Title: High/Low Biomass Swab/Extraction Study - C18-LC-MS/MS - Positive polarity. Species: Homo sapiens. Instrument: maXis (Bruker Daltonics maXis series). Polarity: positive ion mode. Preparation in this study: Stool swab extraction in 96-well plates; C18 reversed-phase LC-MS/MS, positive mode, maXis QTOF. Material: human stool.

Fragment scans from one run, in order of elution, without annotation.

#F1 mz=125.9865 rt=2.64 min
strong (>30%): 84.9590 102.9866 105.0957 106.0435 115.0300 124.0385

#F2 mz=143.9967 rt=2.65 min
strong (>30%): 80.9919 84.9584 97.9924 101.9541 104.0141 113.9656 114.9704 116.0023 121.9684 122.0203 125.9862 126.0930 126.9719 134.0119 141.0363 143.9960

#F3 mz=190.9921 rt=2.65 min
strong (>30%): 167.9770
medium (5-30%): 105.9576 106.0906 111.0058 111.0414 128.0248 130.0897 130.0940 137.0137 140.9867 143.9650 143.9913 148.0054 149.9395 149.9657 158.0560 159.0524 162.0022 163.0261 166.9743 168.0139 170.1986 172.0269 172.9748 177.0806 180.0696 187.1492 190.9899

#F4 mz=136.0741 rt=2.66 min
strong (>30%): 118.9589 136.0747

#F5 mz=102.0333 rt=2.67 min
strong (>30%): 79.0177 88.0236
medium (5-30%): 75.0070 79.0621 84.9633 85.0256 91.0263 97.0265 99.9346 100.0296
weak (<5%): 91.0029 92.1215

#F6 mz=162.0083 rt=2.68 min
strong (>30%): 80.9453 97.0989 101.0368 105.0304 107.0861 121.9724 122.0163 139.9817 142.0534 143.0504 143.9925 145.0357 145.1027 151.0736 160.0670 162.0045
medium (5-30%): 133.0630

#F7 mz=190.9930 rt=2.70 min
strong (>30%): 130.0849 149.9516 167.9766
medium (5-30%): 84.9607 87.0412 97.9923 109.0932 124.0850 125.9828 127.9573 139.9769 149.9676 160.0443 162.9550 166.9850 167.9468

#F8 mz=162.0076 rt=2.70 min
strong (>30%): 139.9819 145.9734 149.0594 162.0083
medium (5-30%): 97.9923 105.0284 120.9906 124.9658 141.0363 142.9957 143.9948 145.0357 145.0955 153.0398

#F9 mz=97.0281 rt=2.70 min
strong (>30%): 87.0041 88.0215

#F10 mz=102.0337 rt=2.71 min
strong (>30%): 79.0182 88.0229
medium (5-30%): 91.0237 97.0284 99.0244 100.0383
weak (<5%): 84.9605

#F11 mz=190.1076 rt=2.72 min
strong (>30%): 130.0852 167.9771 187.1273 190.1044
medium (5-30%): 87.0468 116.9679 120.0128 121.9723 126.9472 126.9942 131.9781 134.9202 138.9825 143.9959 149.9418 149.9662 149.9930 150.9661 155.9782 160.9889 165.9840 166.1121 166.9845 170.0403 172.9537 173.0034 177.0408 183.0995

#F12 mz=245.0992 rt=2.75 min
strong (>30%): 82.0257 84.9596 97.9943 142.0178 143.9936 157.0727 158.0085 160.0167 172.1024 186.1142 187.0063 187.1110 193.9026 199.2433 204.9184 205.0322 206.0327 221.9446 222.0216 232.9602 245.0988
medium (5-30%): 111.1084 187.0566 204.0200 222.9379 227.9861

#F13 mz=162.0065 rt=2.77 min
strong (>30%): 93.0072 100.9868 101.9521 105.0426 121.9729 139.9823 142.0415 144.0007 144.0604 145.0644 147.9860 151.0614 159.0674 162.0061
medium (5-30%): 84.9596 110.0610 138.9005

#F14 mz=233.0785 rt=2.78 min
strong (>30%): 233.0781
medium (5-30%): 87.0486 142.8697 145.0141 158.0785 160.9915 165.0479 169.9885 172.0968 173.0964 179.0704 190.9516 192.0163 192.9431 193.0045 204.1251 205.0380 208.9625 209.0344 211.0138 224.7555 225.0626 231.1340
weak (<5%): 86.0959 130.0914 192.9762 210.8146 210.9850

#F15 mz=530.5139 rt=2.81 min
strong (>30%): 204.9755 207.0530 217.0757 245.9391 294.8123 302.0454 310.0940 358.1053 411.8916 414.1058 433.9606 442.5063 452.5277 471.3067 484.3050 489.1035 497.1299 501.8800 507.2570 507.5033 510.0056 511.0175 511.0613 514.2709 519.0014 519.0432 522.5277 528.2560

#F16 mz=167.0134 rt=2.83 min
strong (>30%): 84.9603 100.9589 105.0366 106.0395 116.9594 124.0851 125.9863 143.9974 144.9616 161.0496 162.0083
medium (5-30%): 105.9638 121.9725 126.0439 130.9592 149.0644 149.9687 150.0102 151.0957 156.9831 163.0313

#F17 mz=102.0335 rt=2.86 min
strong (>30%): 79.0178 88.0238 97.0300
medium (5-30%): 79.0338 80.0392 84.9615 90.0212 91.0304 91.1291 93.0110 102.0324
weak (<5%): 91.0804

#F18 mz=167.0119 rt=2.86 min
strong (>30%): 84.9597 102.9664 105.0352 121.1022 121.9721 123.9854 124.0806 125.0770 125.9852 126.9846 130.0075 142.9672 143.9972 144.9615 149.9614 150.0125 162.0115
medium (5-30%): 106.9607 107.0265 145.0165 151.0956 163.0312 164.9841

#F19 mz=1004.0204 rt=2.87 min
strong (>30%): 943.9963
medium (5-30%): 83.0173 172.0947 283.1424 358.9596 365.1448 391.9751 431.4169 455.4121 468.9268 501.9286 510.1489 539.5243 568.3513 592.2830 621.9330 661.1113 696.5241 764.3664 829.9453 882.4485 918.0359 922.0132 922.1127 923.0125 927.6626 927.9116 944.9998

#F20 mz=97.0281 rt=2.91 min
strong (>30%): 78.9879 97.0284

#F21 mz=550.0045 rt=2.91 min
strong (>30%): 113.9642 115.9595 133.0882 186.1143 214.9832 264.0226 264.9926 337.0963 387.1132 395.1146 395.6562 413.0299 437.2342 469.9348 476.7258 480.4532 502.1469 510.0009 510.0860 510.5127 519.0001 519.4958 525.9824 526.9981 527.4970 528.4953 533.5237 547.3802

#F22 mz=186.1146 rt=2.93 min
strong (>30%): 84.9604 90.9005 99.9684 100.9309 101.0588 118.9654 127.0972 136.0450 141.0505 143.9746 144.0058 145.1004 146.0575 162.0123 162.0503 162.9602 163.1173 169.0566 177.0145 186.1185
medium (5-30%): 87.0413 95.0857 115.0279 163.9617 168.1350

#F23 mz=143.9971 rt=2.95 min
strong (>30%): 84.9633 86.0591 97.9944 100.9129 102.9685 104.0101 121.9640 122.0199 125.9903 139.0107 143.9937

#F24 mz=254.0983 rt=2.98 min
strong (>30%): 87.0418 97.9924 125.1014 129.9781 135.9754 153.9759 172.0979 180.7879 197.9014 208.9884 239.1565 248.9099 254.0971
medium (5-30%): 157.9785 163.0743 173.1029 194.0743 194.9366 197.1106 212.0143 230.1074 235.9253 237.2218

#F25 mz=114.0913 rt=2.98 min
strong (>30%): 114.0902
medium (5-30%): 93.0149

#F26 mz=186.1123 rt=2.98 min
strong (>30%): 84.9578 85.0256 116.0044 117.9754 123.9809 139.9852 143.9950 144.9974 145.1171 152.9980 155.9758 162.0046 163.1155 164.8973 167.0128 186.1139
medium (5-30%): 94.9422 99.0600 101.0599 101.9642 102.9462 127.0937 135.0195 142.1150 144.8873 150.9295 169.0721 172.0947

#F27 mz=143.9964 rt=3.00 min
strong (>30%): 84.0403 84.9599 102.0224 102.9704 104.0080 121.8407 121.9724 125.0947 125.9880 126.0260 130.9887 131.0342 142.0558 143.9970
medium (5-30%): 86.0664 97.9688 103.0875 104.0790 105.8900 118.9654 122.0210 134.0188

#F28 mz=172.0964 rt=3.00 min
strong (>30%): 84.9596 87.0440 90.9763 109.0683 121.0694 126.8666 130.9796 131.9335 132.0020 148.0320 149.9419 150.0198 162.0021 172.0997
medium (5-30%): 135.9707 163.0489
weak (<5%): 104.0182

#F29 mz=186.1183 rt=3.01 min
strong (>30%): 80.0463 101.0587 114.9725 125.9858 141.9563 143.9721 144.9591 162.0068 163.1128 164.0405 164.1160 167.0782 167.1002 179.2035 181.9741 186.1162
medium (5-30%): 107.0594 109.1036 120.9753 123.1124 127.0974 128.0900 141.0882 143.9936 157.9960 161.9667 162.9043 183.1453

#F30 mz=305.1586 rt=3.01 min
strong (>30%): 105.0345 111.1147 208.9539 209.0372 219.0750 242.9982 246.9970 250.9624 267.1525 273.9446 281.0519 282.0361 283.0186 287.1105 287.2351 303.1865 305.1568
medium (5-30%): 266.0974 285.9595 286.9219

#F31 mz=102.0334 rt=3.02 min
strong (>30%): 79.0176 88.0237
medium (5-30%): 83.0409 84.9585 89.0261 90.0231 90.0401 91.0248 97.0282
weak (<5%): 86.8966 87.9842

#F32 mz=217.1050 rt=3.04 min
strong (>30%): 217.1049
medium (5-30%): 105.0345 113.9684 141.0009 143.0504 152.9685 176.0080 185.0066 198.1559 200.1705 201.9974 202.0342 204.1422 207.1214

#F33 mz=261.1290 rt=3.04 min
strong (>30%): 143.9928 215.0269 261.1300
medium (5-30%): 86.0609 124.0141 139.1185 144.9926 163.1048 163.1479 166.0456 178.9992 185.0498 186.1115 197.0073 208.9740 220.0294 221.0451 221.0865 222.0127 222.0483 232.9572 237.9481 238.8721 243.1439
weak (<5%): 215.0794 244.0437

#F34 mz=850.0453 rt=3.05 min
strong (>30%): 299.9227 634.1900 694.0443 807.9993 809.0127 850.0513
medium (5-30%): 184.9362 228.9176 246.9501 320.9066 337.9412 379.1123 420.1353 452.9619 460.9957 536.8168 563.9894 565.9885 583.4277 620.6791 635.2669 724.9326 746.2097 755.9739 790.2460 802.5334 812.9303 815.3016

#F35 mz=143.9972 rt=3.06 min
strong (>30%): 84.9599 84.9761 98.0593 101.9521 102.9725 104.0063 110.9765 122.0159 125.9861 127.0751 133.0309 137.0090 143.9953
medium (5-30%): 85.1191 97.9943 99.9664 107.1047 126.9943 131.9621

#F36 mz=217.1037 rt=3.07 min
strong (>30%): 217.1042
medium (5-30%): 95.0488 98.9769 99.9744 105.0366 106.0374 110.1048 128.9826 133.9704 141.0599 150.0174 156.9581 159.0624 160.9865 171.9877 172.0999 176.9325 177.0039 179.0007 179.0080 179.0157 182.9113 184.0991 187.0376 193.0094 195.0227 198.8114 206.0356

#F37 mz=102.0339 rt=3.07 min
strong (>30%): 79.0165 88.0228 97.0283
medium (5-30%): 82.0186 84.9622 85.0880 87.9991 88.1073 89.0354 91.0246 100.0304 102.0304
weak (<5%): 89.0223 90.0080

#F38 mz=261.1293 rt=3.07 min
strong (>30%): 261.1309
medium (5-30%): 126.0416 143.9974 155.0039 162.0047 168.9274 169.9211 186.1034 215.1319 217.9581 219.0573 222.1165 227.1223 242.1250 243.2338
weak (<5%): 157.0354 171.0738 179.0359 197.0157 222.0039 249.1546

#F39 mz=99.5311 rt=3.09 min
strong (>30%): 81.0187 87.9973 88.0261 97.0281 98.0160
medium (5-30%): 79.0144 87.9227 88.0947 91.0124 96.8835

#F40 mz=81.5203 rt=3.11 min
strong (>30%): 79.0166 79.5206

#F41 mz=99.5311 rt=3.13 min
strong (>30%): 79.0214 87.0047 88.0252 96.0068 97.9116 97.9923

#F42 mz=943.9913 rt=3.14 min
strong (>30%): 943.9893
medium (5-30%): 292.2062 434.9049 477.9635 485.1054 585.6916 587.8974 612.1296 618.4075 627.6079 678.5129 690.8788 693.6775 716.0522 725.8694 743.4584 744.6299 744.9988 763.4758 781.4453 787.2696 787.4314 793.0372 797.8988 811.1567 880.1344 890.6113 926.8637

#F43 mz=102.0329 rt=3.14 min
strong (>30%): 79.0232 84.9578 88.0234 102.0304

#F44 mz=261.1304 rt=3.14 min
strong (>30%): 84.9669 143.9994 179.0038 198.9263 213.9757 261.1300
medium (5-30%): 101.0567 162.0096 178.9267 181.0071 198.8702 201.0998 203.0301 203.9944 206.0726 217.0491 218.8866 222.0393 231.7691 236.9615 238.0922 238.9520 240.0134 243.0353 245.0946 251.0883 251.1796 257.0938

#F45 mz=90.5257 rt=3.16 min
strong (>30%): 79.0168 88.0236
medium (5-30%): 79.0956 87.0059
weak (<5%): 88.9753

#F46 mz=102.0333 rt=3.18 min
strong (>30%): 79.0174 88.0235
medium (5-30%): 80.0177 83.9765 89.0179 91.0256 97.0267 100.0061 100.0220

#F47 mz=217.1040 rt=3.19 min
strong (>30%): 151.9741 193.0285 217.1044
medium (5-30%): 154.9939 169.1055 172.0945 184.1043 186.9341 191.0063 192.9484 194.9503 198.0130
weak (<5%): 123.8702 195.0808

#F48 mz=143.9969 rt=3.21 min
strong (>30%): 84.9593 92.0204 99.0897 102.0143 103.0370 103.9553 105.0059 121.9644 125.9880 131.0023 134.0095 140.0298
medium (5-30%): 134.0647

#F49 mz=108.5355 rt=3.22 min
strong (>30%): 77.9996 79.0161 81.0347 87.0022 88.0233 96.0087 97.0264 105.0161

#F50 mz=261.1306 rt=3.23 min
strong (>30%): 261.1302
medium (5-30%): 143.9997 161.9895 163.0312 179.0013 183.0458 186.1034 198.9572 202.0737 203.0273 203.0528 209.1551 215.1348 219.0190 219.0985 240.9385 243.1160 246.1447
weak (<5%): 183.1965

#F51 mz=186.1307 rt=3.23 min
strong (>30%): 96.9599 97.9707 99.0609 103.0875 118.9697 127.0925 141.0902 142.9957 143.9960 145.1027 163.1157 180.0155 180.0428 181.1329 181.1516 186.1311
medium (5-30%): 84.9567 89.0410 125.9847 126.0863 130.9978 139.9852 144.0461 146.0334 147.0370 149.9638 162.0072 182.1297
